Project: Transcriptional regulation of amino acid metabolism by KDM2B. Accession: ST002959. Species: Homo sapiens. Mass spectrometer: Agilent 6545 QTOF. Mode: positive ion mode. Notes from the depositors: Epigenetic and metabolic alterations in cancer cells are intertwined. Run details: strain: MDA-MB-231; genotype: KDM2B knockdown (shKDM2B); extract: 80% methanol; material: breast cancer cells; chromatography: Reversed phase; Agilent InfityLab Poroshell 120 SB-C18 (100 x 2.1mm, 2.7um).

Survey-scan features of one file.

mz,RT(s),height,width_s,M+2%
235.1685,585,1.7e5,52,-
130.9873,585,1.4e5,11,-
360.2371,585,2.9e5,16,-
169.0854,586,7.7e5,6,-
232.1537,586,7.6e5,7,-
113.0598,586,4.2e5,6,-
141.0908,586,4.1e5,9,-
204.1227,586,2.7e5,5,-
101.0599,587,1.3e6,5,-
208.1538,587,8.9e5,5,-
125.0960,587,6.2e5,15,-
479.2856,587,6.1e5,4,5
131.1065,587,4.5e5,5,-
274.1642,587,1.6e5,54,-
107.0857,587,1.4e5,36,-
357.2349,588,1.1e6,4,-
151.1114,588,5.7e5,8,-
258.1695,588,4.2e5,6,-
246.2058,588,2.9e5,6,-
303.2269,588,2.6e5,5,-
153.1270,588,1.8e5,9,-
410.1378,588,1.7e5,4,-
696.4367,588,1.6e5,5,-
186.1486,588,1.5e5,9,-
93.0701,588,2.3e5,9,-
213.1590,588,1.6e5,7,-
174.1850,590,7.4e5,3,-
134.9961,590,4.2e5,142,-
893.4769,590,3.3e5,4,-
404.2638,590,2.7e5,24,-
197.1168,590,1.6e5,120,-
315.1431,590,3.4e5,4,-
211.0961,590,2.6e5,5,-
365.2904,590,2.4e5,5,-
256.1532,590,2.0e5,5,-
379.2686,590,1.7e5,5,-
262.2369,592,4.4e5,4,-
399.2460,592,3.6e5,5,-
324.2876,592,3.2e5,6,-
308.2743,592,1.8e5,5,-
555.2862,593,5.7e5,4,-
376.2326,593,4.6e5,22,-
215.1273,593,4.5e5,13,-
348.2012,593,2.6e5,61,-
162.9901,593,1.4e5,13,-
260.1848,594,6.2e5,10,-
229.1429,594,2.1e5,8,-
297.1197,594,1.5e5,4,-
250.1643,594,1.4e5,6,-
276.1796,595,3.7e5,16,-
195.1011,595,1.5e5,4,-
172.1522,595,7.3e5,533,-
358.8160,595,5.3e5,5,-
248.1483,595,2.7e5,13,-
217.1427,596,1.0e6,7,-
203.1272,596,4.8e5,7,-
239.5464,596,1.9e5,4,-
189.1115,597,5.6e5,7,-
239.6960,597,4.9e5,4,-
868.1382,597,2.3e5,5,-
153.0907,597,1.8e5,50,-
234.1696,597,1.5e5,6,-
296.0830,598,7.3e5,5,-
243.0867,598,6.1e5,4,-
290.1589,598,2.6e5,12,-
185.1166,598,2.1e5,4,-
400.1201,598,1.4e6,6,-
377.0440,598,1.1e6,5,4
486.0060,598,3.0e5,5,-
454.9876,598,1.5e5,6,-
288.1949,600,2.2e5,103,-
316.2259,600,1.6e5,8,-
388.2322,600,1.5e5,180,-
379.2477,601,7.1e5,5,-
304.1745,601,1.9e5,22,-
299.1483,601,1.5e5,6,-
404.2273,601,1.4e5,8,-
552.2898,602,6.1e5,5,-
185.1643,602,2.7e5,25,-
827.9294,602,1.8e5,4,-
358.2215,603,1.5e5,46,-
230.1745,605,3.2e5,13,-
421.2579,605,3.1e5,4,-
195.1376,605,2.9e5,13,-
160.0051,605,3.7e5,29,-
258.2059,605,2.1e5,11,-
295.2571,606,7.6e5,6,-
442.3826,606,4.9e5,6,-
213.1479,606,2.1e5,13,-
190.1433,607,3.5e5,6,-
173.1167,608,2.3e5,8,-
218.1744,608,1.7e5,4,-
278.1589,608,1.5e5,11,-
101.0963,610,4.7e5,140,-
297.0894,610,2.5e5,5,-
510.0447,610,2.1e5,4,-
478.1062,610,7.6e5,5,8
316.2113,610,1.9e5,10,-
335.1050,610,1.7e5,6,-
509.0361,610,1.6e5,4,-
257.1378,611,1.5e5,17,-
452.2019,612,1.6e5,5,-
83.0860,612,4.3e5,166,-
450.1682,612,4.2e5,5,-
379.8401,612,1.4e5,5,-
163.0750,613,1.4e6,10,-
334.2209,613,4.9e5,7,-
262.1644,613,3.6e5,9,-
290.1955,613,2.3e5,37,-
200.1641,613,2.3e5,4,-
253.5619,613,2.2e5,5,-
300.1801,613,1.8e5,21,-
111.0805,613,1.8e5,61,-
241.1428,613,1.5e5,11,-
425.7839,614,5.7e5,5,-
401.2605,614,4.1e5,5,-
306.1905,614,3.0e5,28,-
243.5590,614,2.4e5,6,-
373.8403,614,2.2e5,5,-
180.1014,614,1.7e5,91,-
304.2109,614,4.3e5,11,-
325.1212,614,2.8e5,4,-
903.4479,614,2.2e5,4,-
357.8265,614,1.7e5,5,-
244.2183,615,3.6e5,4,-
193.1219,615,2.0e5,11,-
486.1353,615,1.9e5,5,-
365.8240,616,9.0e5,4,-
402.2477,616,2.2e5,31,-
374.2162,616,2.0e5,86,-
443.2721,617,2.1e5,4,-
229.1906,617,2.0e5,4,-
251.0458,617,1.8e5,9,-
139.1115,617,1.5e5,16,-
404.2272,617,1.4e5,16,-
143.1429,619,3.5e5,4,-
340.2588,619,3.0e5,4,-
129.1273,619,2.3e5,5,-
206.2111,619,1.5e5,4,-
278.2316,619,3.5e5,4,-
200.1831,619,1.9e5,19,-
161.1533,619,1.6e5,4,-
213.1589,619,1.5e5,11,-
362.2159,620,4.7e5,18,-
334.1847,620,3.7e5,11,-
126.1276,620,2.9e5,10,-
214.1906,620,2.2e5,11,-
344.7830,621,3.2e5,5,-
241.2031,622,6.2e5,6,-
435.3739,623,2.9e5,5,-
335.0097,624,2.8e5,5,-
246.7040,625,7.8e5,4,-
423.2741,625,4.0e5,4,-
420.2580,625,3.4e5,13,-
189.1115,625,1.9e5,7,-
111.0805,625,1.8e5,81,-
454.1094,625,1.5e5,6,-
203.1271,626,2.1e5,7,-
783.4057,627,1.3e6,4,-
177.1479,627,3.7e5,5,-
392.2275,627,3.0e5,18,-
222.2058,627,1.8e5,5,-
271.2374,627,1.8e5,6,-
185.1166,627,1.6e5,8,-
264.1432,629,3.0e5,6,-
290.5848,629,4.3e5,5,-
239.6958,629,1.9e5,4,-
233.1643,629,1.4e5,5,-
386.8481,630,2.4e5,6,-
263.5781,630,2.1e5,6,-
143.1063,630,1.5e5,60,-
292.2107,630,1.5e5,6,-
258.2345,631,3.7e5,5,-
394.2060,631,3.2e5,5,-
185.1643,632,1.5e5,21,-
771.4360,633,8.7e5,5,-
309.6046,633,5.5e5,6,-
227.1749,633,3.0e5,4,-
463.9024,633,2.1e5,6,-
285.9128,634,2.0e5,5,-
217.1365,634,3.0e5,4,-
203.1210,634,2.0e5,4,-
334.2215,634,1.7e5,13,-
330.2266,635,2.0e5,25,-
274.2008,635,1.5e5,15,-
295.2572,636,1.0e6,6,-
442.3825,636,9.6e5,5,-
445.2869,636,2.9e5,4,-
448.2899,636,2.4e5,6,-
260.1849,636,3.1e5,7,-
139.0750,636,1.7e5,16,-
131.0852,636,1.6e5,5,-
160.0051,639,4.3e5,43,-
302.1955,639,3.4e5,31,-
304.2110,639,2.9e5,26,-
287.2321,640,4.2e5,5,-
242.1742,641,6.7e5,5,-
177.1480,641,2.4e5,6,-
689.3508,641,1.7e5,4,-
689.6019,641,1.6e5,4,-
